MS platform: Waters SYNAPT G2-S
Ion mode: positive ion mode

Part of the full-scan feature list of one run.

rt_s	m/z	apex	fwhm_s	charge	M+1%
797	823.308	4.8e2	109	-	-
799	601.515	4.5e3	119	-	-
799	642.513	2.1e3	100	-	-
799	817.580	1.5e3	55	1	38
799	773.561	8.7e2	46	-	-
799	705.576	7.7e2	42	-	-
799	797.606	7.6e2	36	-	-
799	721.534	6.4e2	46	-	-
799	1005.669	6.3e2	31	-	-
799	745.550	5.9e2	18	-	-
799	523.469	5.2e2	43	-	-
801	799.600	2.7e3	98	-	-
801	311.254	1.1e3	46	-	-
801	942.678	1.0e3	38	-	-
801	967.696	9.4e2	45	-	-
801	946.716	8.4e2	78	-	-
801	928.721	8.0e2	38	-	-
801	831.569	7.4e2	102	-	-
801	811.577	6.1e2	21	-	-
801	983.672	6.0e2	11	-	-
801	773.579	5.9e2	31	-	-
801	465.356	5.8e2	30	-	-
801	140.994	5.7e2	54	-	-
801	1023.685	5.3e2	44	-	-
801	851.581	5.1e2	47	-	-
801	121.076	5.1e2	29	-	-
803	729.563	9.6e2	14	-	-
803	615.494	9.3e2	82	-	-
803	945.690	7.9e2	32	-	-
803	945.727	7.5e2	21	-	-
803	813.595	5.6e2	15	-	-
803	838.625	5.4e2	63	-	-
803	775.593	5.3e2	45	-	-
806	151.097	3.1e3	77	-	-
806	111.092	3.1e3	86	-	-
806	136.087	2.7e3	66	-	-
806	163.097	2.4e3	87	-	-
806	137.082	1.5e3	79	-	-
806	796.610	1.4e3	43	-	-
806	179.129	1.3e3	75	-	-
806	111.079	1.1e3	70	-	-
806	191.129	9.6e2	52	-	-
806	204.123	9.5e2	62	-	-
806	123.092	9.1e2	57	-	-
806	193.144	8.5e2	45	-	-
806	140.118	8.2e2	81	-	-
806	188.092	8.1e2	72	-	-
806	122.964	7.7e2	73	-	-
806	125.082	7.5e2	82	-	-
806	114.102	7.3e2	92	-	-
806	135.066	6.4e2	68	-	-
806	178.133	5.7e2	21	-	-
806	216.124	5.7e2	32	-	-
808	97.969	2.0e3	52	-	-
808	122.071	1.8e3	84	-	-
808	192.124	1.7e3	84	-	-
808	177.113	1.4e3	63	-	-
808	113.963	1.3e3	36	-	-
808	152.118	1.1e3	59	-	-
808	96.961	9.7e2	25	-	-
808	367.334	9.6e2	71	-	-
808	141.958	8.9e2	57	-	-
808	788.600	7.0e2	75	-	-
808	801.599	6.7e2	34	-	-
808	228.267	6.5e2	45	-	-
808	722.548	6.2e2	35	-	-
808	901.707	6.1e2	41	-	-
808	871.650	5.6e2	18	-	-
808	843.605	5.6e2	22	-	-
808	169.144	5.0e2	94	-	-
810	641.508	3.6e3	105	-	-
810	816.585	1.8e3	19	-	-
810	256.262	1.4e3	14	-	-
810	194.139	1.1e3	77	-	-
810	963.684	9.8e2	14	-	-
810	219.134	7.1e2	70	-	-
810	218.139	6.9e2	52	-	-
810	721.549	6.5e2	18	-	-
810	927.704	6.2e2	18	-	-
810	829.581	6.0e2	33	-	-
810	881.683	5.7e2	43	-	-
810	233.150	5.4e2	63	-	-
810	705.500	5.3e2	14	-	-
810	827.626	5.1e2	16	-	-
812	563.501	8.7e2	59	-	-
812	797.622	8.3e2	48	-	-
812	667.523	8.1e2	66	-	-
812	965.698	7.4e2	16	-	-
812	820.656	6.3e2	16	-	-
812	789.589	5.9e2	61	-	-
812	483.362	5.5e2	14	-	-
812	979.652	5.3e2	18	-	-
812	512.283	5.0e2	34	-	-
812	167.092	5.0e2	27	-	-
812	764.627	4.9e2	18	-	-
812	724.601	4.9e2	20	-	-
814	602.519	2.1e3	102	-	-
814	370.353	1.5e3	106	-	-
814	99.969	1.1e3	69	-	-
814	899.685	9.4e2	48	-	-
